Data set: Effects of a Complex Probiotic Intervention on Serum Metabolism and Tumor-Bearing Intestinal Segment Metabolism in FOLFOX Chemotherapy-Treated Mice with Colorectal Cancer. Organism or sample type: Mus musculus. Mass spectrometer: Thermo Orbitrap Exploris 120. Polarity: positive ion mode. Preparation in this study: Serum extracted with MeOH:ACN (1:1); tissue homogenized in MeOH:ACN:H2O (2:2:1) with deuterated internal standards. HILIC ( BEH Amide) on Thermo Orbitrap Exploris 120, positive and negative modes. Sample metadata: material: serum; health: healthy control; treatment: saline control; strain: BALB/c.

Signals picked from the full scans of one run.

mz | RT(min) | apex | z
141.005 | 2.67 | 1.1e5 | -
476.277 | 2.67 | 9.8e4 | -
234.127 | 2.67 | 9.1e4 | -
337.187 | 2.67 | 8.8e4 | -
191.150 | 2.67 | 8.4e4 | -
307.122 | 2.67 | 8.1e4 | -
247.176 | 2.68 | 2.9e5 | -
244.177 | 2.68 | 2.0e5 | -
452.277 | 2.68 | 1.4e5 | -
450.261 | 2.68 | 7.1e4 | -
441.240 | 2.68 | 6.1e4 | -
176.983 | 2.68 | 5.9e4 | -
111.055 | 2.69 | 2.4e6 | -
176.139 | 2.69 | 5.6e5 | 1
417.240 | 2.69 | 2.5e5 | 1
435.250 | 2.69 | 2.1e5 | 1
105.113 | 2.69 | 1.3e5 | -
337.274 | 2.69 | 1.1e5 | -
206.150 | 2.69 | 5.9e4 | -
202.118 | 2.71 | 8.2e5 | 1
213.063 | 2.71 | 2.2e5 | -
229.037 | 2.71 | 1.8e5 | -
182.075 | 2.71 | 1.5e5 | -
180.978 | 2.71 | 1.3e5 | -
166.051 | 2.71 | 1.1e5 | -
150.064 | 2.71 | 8.1e4 | -
159.113 | 2.71 | 7.6e4 | -
457.233 | 2.71 | 7.1e4 | -
178.086 | 2.72 | 2.2e6 | 1
142.035 | 2.72 | 3.2e5 | 1
104.103 | 2.72 | 3.0e5 | -
199.101 | 2.72 | 2.2e5 | -
116.107 | 2.72 | 2.0e5 | -
152.079 | 2.72 | 1.6e5 | -
107.049 | 2.72 | 1.2e5 | -
85.076 | 2.72 | 1.0e5 | -
131.081 | 2.72 | 9.6e4 | -
252.052 | 2.72 | 9.5e4 | -
170.129 | 2.72 | 8.4e4 | -
118.069 | 2.72 | 7.4e4 | -
349.166 | 2.72 | 5.9e4 | -
229.086 | 2.72 | 5.6e4 | -
192.089 | 2.72 | 5.2e4 | -
108.056 | 2.73 | 5.7e5 | -
230.070 | 2.73 | 3.8e5 | 1
199.001 | 2.73 | 3.6e5 | -
223.084 | 2.73 | 3.0e5 | -
223.108 | 2.73 | 2.5e5 | -
214.092 | 2.73 | 1.8e5 | -
342.170 | 2.73 | 1.6e5 | -
193.097 | 2.73 | 1.5e5 | -
158.972 | 2.73 | 1.4e5 | -
116.986 | 2.73 | 1.2e5 | -
252.102 | 2.73 | 1.0e5 | -
176.066 | 2.73 | 1.0e5 | -
301.143 | 2.73 | 1.0e5 | -
157.975 | 2.73 | 8.4e4 | -
236.074 | 2.73 | 8.4e4 | -
228.196 | 2.73 | 8.4e4 | -
393.239 | 2.73 | 7.8e4 | -
566.345 | 2.73 | 7.6e4 | -
337.142 | 2.73 | 7.5e4 | -
80.049 | 2.73 | 7.4e4 | -
87.094 | 2.73 | 7.3e4 | -
260.053 | 2.73 | 7.2e4 | -
243.053 | 2.73 | 6.6e4 | -
143.081 | 2.73 | 6.5e4 | -
172.097 | 2.73 | 5.1e4 | -
130.086 | 2.74 | 2.7e6 | -
140.002 | 2.74 | 2.3e6 | -
181.028 | 2.74 | 1.1e6 | -
165.051 | 2.74 | 9.2e5 | -
117.048 | 2.74 | 7.8e5 | -
152.071 | 2.74 | 7.4e5 | -
158.012 | 2.74 | 6.5e5 | -
70.065 | 2.74 | 6.0e5 | 1
394.114 | 2.74 | 2.9e5 | -
199.999 | 2.74 | 2.3e5 | -
124.024 | 2.74 | 2.3e5 | -
268.129 | 2.74 | 2.2e5 | -
125.071 | 2.74 | 1.8e5 | -
200.997 | 2.74 | 1.5e5 | -
158.129 | 2.74 | 1.4e5 | -
97.040 | 2.74 | 1.4e5 | -
212.074 | 2.74 | 1.4e5 | -
81.045 | 2.74 | 1.1e5 | -
128.082 | 2.74 | 1.1e5 | -
186.112 | 2.74 | 9.4e4 | -
353.087 | 2.74 | 7.1e4 | -
155.118 | 2.74 | 6.8e4 | -
106.086 | 2.74 | 6.6e4 | -
148.039 | 2.74 | 5.8e4 | -
74.096 | 2.75 | 8.9e5 | -
83.060 | 2.75 | 5.3e5 | -
114.066 | 2.75 | 5.1e5 | -
150.112 | 2.75 | 5.1e5 | -
411.050 | 2.75 | 4.0e5 | -
177.135 | 2.75 | 3.8e5 | -
274.274 | 2.75 | 2.9e5 | -
427.024 | 2.75 | 2.8e5 | -
533.151 | 2.75 | 2.8e5 | -
176.071 | 2.75 | 2.3e5 | -
365.047 | 2.75 | 2.2e5 | -
169.076 | 2.75 | 1.8e5 | -
163.050 | 2.75 | 1.4e5 | -
243.984 | 2.75 | 1.3e5 | -
323.000 | 2.75 | 1.1e5 | -
126.066 | 2.75 | 1.0e5 | -
449.006 | 2.75 | 9.6e4 | -
87.055 | 2.75 | 9.4e4 | -
228.011 | 2.75 | 8.8e4 | -
166.097 | 2.75 | 7.7e4 | -
175.985 | 2.75 | 6.7e4 | -
610.054 | 2.75 | 6.4e4 | -
191.082 | 2.77 | 1.5e6 | 1
276.180 | 2.77 | 1.4e6 | -
253.116 | 2.77 | 1.0e6 | -
72.081 | 2.77 | 1.0e6 | -
161.071 | 2.77 | 6.7e5 | -
191.105 | 2.77 | 6.3e5 | 1
221.042 | 2.77 | 5.7e5 | -
89.071 | 2.77 | 5.4e5 | -
269.090 | 2.77 | 4.6e5 | -
98.975 | 2.77 | 3.9e5 | -
113.071 | 2.77 | 3.4e5 | -
231.134 | 2.77 | 3.2e5 | -
174.079 | 2.77 | 2.7e5 | -
260.074 | 2.77 | 2.5e5 | -
517.174 | 2.77 | 2.2e5 | -
98.071 | 2.77 | 2.2e5 | -
349.073 | 2.77 | 2.1e5 | -
97.076 | 2.77 | 2.0e5 | -
112.087 | 2.77 | 1.8e5 | -
144.113 | 2.77 | 1.4e5 | -
249.037 | 2.77 | 1.3e5 | -
172.063 | 2.77 | 1.3e5 | -
261.144 | 2.77 | 1.2e5 | -
136.062 | 2.77 | 1.2e5 | -
162.055 | 2.77 | 1.1e5 | -
332.134 | 2.77 | 1.0e5 | -
192.113 | 2.77 | 8.4e4 | -
99.055 | 2.77 | 8.3e4 | -
350.112 | 2.77 | 7.9e4 | -
75.055 | 2.77 | 7.7e4 | -
105.066 | 2.77 | 6.6e4 | -
172.087 | 2.77 | 6.4e4 | -
262.119 | 2.77 | 6.1e4 | -
180.049 | 2.78 | 1.9e6 | -
196.023 | 2.78 | 1.3e6 | -
246.095 | 2.78 | 8.9e5 | -
203.081 | 2.78 | 8.7e5 | 1
233.063 | 2.78 | 8.3e5 | -
237.098 | 2.78 | 6.4e5 | -
359.125 | 2.78 | 5.9e5 | 1
165.066 | 2.78 | 3.0e5 | -
110.071 | 2.78 | 2.5e5 | -
286.090 | 2.78 | 2.1e5 | 1
131.090 | 2.78 | 1.9e5 | -
245.066 | 2.78 | 1.9e5 | -
262.069 | 2.78 | 1.9e5 | -
112.062 | 2.78 | 1.8e5 | -
145.076 | 2.78 | 1.6e5 | -
379.064 | 2.78 | 1.5e5 | -
185.071 | 2.78 | 1.1e5 | -
261.040 | 2.78 | 1.1e5 | -
304.061 | 2.78 | 1.1e5 | -
177.070 | 2.78 | 9.0e4 | -
265.116 | 2.78 | 8.3e4 | -
292.127 | 2.78 | 8.1e4 | -
216.134 | 2.78 | 7.6e4 | -
289.072 | 2.78 | 7.4e4 | -
183.077 | 2.78 | 7.2e4 | -
189.135 | 2.78 | 7.1e4 | -
331.061 | 2.78 | 5.8e4 | -
224.113 | 2.79 | 1.6e6 | 1
239.100 | 2.79 | 1.1e6 | -
402.057 | 2.79 | 5.1e5 | -
84.081 | 2.79 | 4.5e5 | -
255.074 | 2.79 | 3.7e5 | -
363.090 | 2.79 | 3.2e5 | -
307.026 | 2.79 | 1.9e5 | -
265.592 | 2.79 | 1.5e5 | -
265.077 | 2.79 | 1.2e5 | -
487.034 | 2.79 | 8.0e4 | -
100.112 | 2.79 | 7.9e4 | -
252.157 | 2.79 | 7.0e4 | -
175.560 | 2.79 | 6.8e4 | -
347.150 | 2.79 | 6.8e4 | -
402.558 | 2.79 | 6.6e4 | -
188.071 | 2.80 | 1.9e6 | 1
282.087 | 2.80 | 1.9e6 | 2
566.143 | 2.80 | 1.8e6 | 1
383.116 | 2.80 | 1.6e6 | 1
205.097 | 2.80 | 1.6e6 | -
384.101 | 2.80 | 1.0e6 | -
291.564 | 2.80 | 8.8e5 | -
281.071 | 2.80 | 8.3e5 | -
492.089 | 2.80 | 7.1e5 | -
122.081 | 2.80 | 6.6e5 | -
203.062 | 2.80 | 4.7e5 | -
206.102 | 2.80 | 4.3e5 | -
244.079 | 2.80 | 4.1e5 | -
85.028 | 2.80 | 3.9e5 | -
116.047 | 2.80 | 3.8e5 | -
381.595 | 2.80 | 3.8e5 | -
267.095 | 2.80 | 3.7e5 | -
115.061 | 2.80 | 3.6e5 | -
300.024 | 2.80 | 3.6e5 | -
400.569 | 2.80 | 3.1e5 | -
600.094 | 2.80 | 2.7e5 | -
98.035 | 2.80 | 2.4e5 | -
209.049 | 2.80 | 2.3e5 | -
492.591 | 2.80 | 2.1e5 | -
477.213 | 2.80 | 2.0e5 | -
174.055 | 2.80 | 2.0e5 | -
143.019 | 2.80 | 2.0e5 | -
245.075 | 2.80 | 2.0e5 | -
422.057 | 2.80 | 1.8e5 | -
201.052 | 2.80 | 1.8e5 | -
601.091 | 2.80 | 1.8e5 | -
312.079 | 2.80 | 1.7e5 | -
432.067 | 2.80 | 1.6e5 | -
438.034 | 2.80 | 1.5e5 | -
184.046 | 2.80 | 1.5e5 | -
342.035 | 2.80 | 1.5e5 | -
342.063 | 2.80 | 1.5e5 | -
421.029 | 2.80 | 1.4e5 | -
203.069 | 2.80 | 1.3e5 | -
604.090 | 2.80 | 1.2e5 | -
245.112 | 2.80 | 9.5e4 | -
113.046 | 2.80 | 8.8e4 | -
94.065 | 2.80 | 8.6e4 | -
247.060 | 2.80 | 8.6e4 | -
97.028 | 2.80 | 8.1e4 | -
219.047 | 2.80 | 7.3e4 | -
177.007 | 2.80 | 6.4e4 | -
282.013 | 2.81 | 2.7e6 | 1
435.058 | 2.81 | 2.5e6 | 1
220.557 | 2.81 | 1.8e6 | -
279.039 | 2.81 | 1.7e6 | 1
323.040 | 2.81 | 1.5e6 | 1
419.080 | 2.81 | 1.1e6 | 1
263.061 | 2.81 | 1.1e6 | -
266.036 | 2.81 | 1.1e6 | 1
446.099 | 2.81 | 1.0e6 | 1
278.574 | 2.81 | 9.4e5 | 2
380.108 | 2.81 | 7.4e5 | 2
140.068 | 2.81 | 7.1e5 | -
244.058 | 2.81 | 6.9e5 | -
192.055 | 2.81 | 6.6e5 | 2
191.039 | 2.81 | 5.7e5 | -
294.069 | 2.81 | 5.6e5 | 2
203.043 | 2.81 | 5.5e5 | -
459.102 | 2.81 | 4.3e5 | -
587.131 | 2.81 | 4.1e5 | -
399.080 | 2.81 | 4.0e5 | -
283.086 | 2.81 | 3.2e5 | -
219.019 | 2.81 | 3.2e5 | -
301.061 | 2.81 | 3.1e5 | 2
245.150 | 2.81 | 3.1e5 | -
307.062 | 2.81 | 2.9e5 | -
184.003 | 2.81 | 2.8e5 | -
292.073 | 2.81 | 2.8e5 | -
348.078 | 2.81 | 2.8e5 | -
156.042 | 2.81 | 2.7e5 | -
386.146 | 2.81 | 2.7e5 | -
212.569 | 2.81 | 2.6e5 | -
383.602 | 2.81 | 2.5e5 | -
528.141 | 2.81 | 2.4e5 | -
239.017 | 2.81 | 2.4e5 | -
384.602 | 2.81 | 2.3e5 | -
615.122 | 2.81 | 2.2e5 | -
309.050 | 2.81 | 2.1e5 | -
292.051 | 2.81 | 2.0e5 | -
296.021 | 2.81 | 1.9e5 | -
386.124 | 2.81 | 1.9e5 | -
236.069 | 2.81 | 1.8e5 | -
221.058 | 2.81 | 1.8e5 | -
182.033 | 2.81 | 1.8e5 | -
293.571 | 2.81 | 1.7e5 | -
273.082 | 2.81 | 1.6e5 | -
393.106 | 2.81 | 1.6e5 | -
254.994 | 2.81 | 1.5e5 | -
339.060 | 2.81 | 1.5e5 | -
211.553 | 2.81 | 1.5e5 | -
183.050 | 2.81 | 1.4e5 | -
142.976 | 2.81 | 1.4e5 | -
472.115 | 2.81 | 1.4e5 | -
439.073 | 2.81 | 1.3e5 | -
370.041 | 2.81 | 1.3e5 | -
188.543 | 2.81 | 1.2e5 | -
202.041 | 2.81 | 1.1e5 | -
264.076 | 2.81 | 1.1e5 | -
168.026 | 2.81 | 1.0e5 | -
291.033 | 2.81 | 1.0e5 | -
339.972 | 2.81 | 9.8e4 | -
412.054 | 2.81 | 8.9e4 | -
160.987 | 2.81 | 8.0e4 | -
409.112 | 2.81 | 7.8e4 | -
151.039 | 2.82 | 6.1e5 | -
158.996 | 2.82 | 3.0e5 | -
117.102 | 2.82 | 2.8e5 | -
364.055 | 2.82 | 2.0e5 | -
212.114 | 2.82 | 1.9e5 | -
154.026 | 2.82 | 1.6e5 | -
139.531 | 2.82 | 1.4e5 | -
544.118 | 2.82 | 1.3e5 | -
277.089 | 2.83 | 1.7e6 | -
278.077 | 2.83 | 9.4e5 | -
274.570 | 2.83 | 8.3e5 | -
259.115 | 2.83 | 6.5e5 | -
552.330 | 2.83 | 6.3e5 | -
294.050 | 2.83 | 3.4e5 | -
130.526 | 2.83 | 2.2e5 | -
218.064 | 2.83 | 1.7e5 | -
203.150 | 2.83 | 8.3e4 | -
413.084 | 2.83 | 7.5e4 | -
137.107 | 2.83 | 6.1e4 | -
104.053 | 2.84 | 2.3e6 | 1
328.055 | 2.84 | 1.7e6 | -
262.552 | 2.84 | 1.5e6 | -
524.096 | 2.84 | 1.3e6 | -
256.095 | 2.84 | 5.5e5 | -
541.815 | 2.84 | 4.2e5 | -
293.063 | 2.84 | 3.9e5 | -
530.830 | 2.84 | 3.9e5 | -
102.055 | 2.84 | 3.6e5 | -
111.017 | 2.84 | 3.5e5 | -
319.103 | 2.84 | 2.3e5 | -
103.087 | 2.84 | 2.0e5 | -
151.058 | 2.84 | 1.9e5 | -
116.082 | 2.84 | 1.4e5 | -
87.026 | 2.84 | 9.6e4 | -
302.086 | 2.84 | 9.6e4 | -
197.140 | 2.84 | 7.8e4 | -
148.097 | 2.85 | 1.4e6 | -
264.062 | 2.85 | 2.1e5 | -
348.134 | 2.85 | 1.7e5 | -
129.102 | 2.85 | 1.6e5 | -
146.980 | 2.85 | 1.4e5 | -
198.124 | 2.85 | 9.8e4 | -
335.077 | 2.85 | 9.8e4 | -
221.092 | 2.87 | 1.6e6 | 1
239.100 | 2.87 | 7.4e5 | -
116.071 | 2.87 | 7.1e5 | -
246.134 | 2.87 | 4.4e5 | -
121.040 | 2.87 | 3.8e5 | -
249.085 | 2.87 | 3.5e5 | -
255.074 | 2.87 | 2.9e5 | -
184.073 | 2.87 | 2.7e5 | -
297.120 | 2.87 | 2.5e5 | -
202.069 | 2.87 | 1.6e5 | -
265.058 | 2.87 | 1.5e5 | -
217.118 | 2.87 | 1.5e5 | -
523.048 | 2.88 | 2.8e6 | 1
398.033 | 2.88 | 2.0e6 | -
751.095 | 2.88 | 2.0e6 | 1
163.978 | 2.88 | 1.9e6 | -
376.051 | 2.88 | 1.7e6 | -
876.110 | 2.88 | 1.4e6 | -
108.011 | 2.88 | 1.2e6 | -
648.062 | 2.88 | 9.2e5 | 1
585.555 | 2.88 | 8.3e5 | 1
127.021 | 2.88 | 7.4e5 | -
156.077 | 2.88 | 6.4e5 | -
1018.152 | 2.88 | 6.3e5 | -
593.539 | 2.88 | 5.8e5 | 1
878.107 | 2.88 | 5.2e5 | -
1023.105 | 2.88 | 5.1e5 | 1
656.046 | 2.88 | 4.8e5 | 1
768.122 | 2.88 | 4.8e5 | -
771.068 | 2.88 | 4.7e5 | 1
688.588 | 2.88 | 4.6e5 | -
718.555 | 2.88 | 4.6e5 | 1
144.982 | 2.88 | 3.6e5 | -
699.576 | 2.88 | 3.5e5 | 1
895.084 | 2.88 | 3.4e5 | -
896.082 | 2.88 | 3.4e5 | 1
781.061 | 2.88 | 3.2e5 | 1
237.087 | 2.88 | 2.6e5 | -
273.018 | 2.88 | 2.6e5 | -
763.081 | 2.88 | 2.5e5 | -
1021.093 | 2.88 | 2.5e5 | -
586.056 | 2.88 | 2.5e5 | -
541.017 | 2.88 | 2.4e5 | -
887.098 | 2.88 | 2.3e5 | 1
234.087 | 2.88 | 2.3e5 | -
843.568 | 2.88 | 2.2e5 | 1
219.077 | 2.88 | 2.1e5 | -
115.087 | 2.88 | 2.0e5 | -
594.039 | 2.88 | 1.9e5 | -
968.584 | 2.88 | 1.8e5 | 1
770.568 | 2.88 | 1.8e5 | 1
648.562 | 2.88 | 1.7e5 | -
835.581 | 2.88 | 1.7e5 | 1
656.545 | 2.88 | 1.7e5 | -
906.076 | 2.88 | 1.6e5 | 1
242.079 | 2.88 | 1.5e5 | -
130.050 | 2.88 | 1.5e5 | -
960.596 | 2.88 | 1.4e5 | -
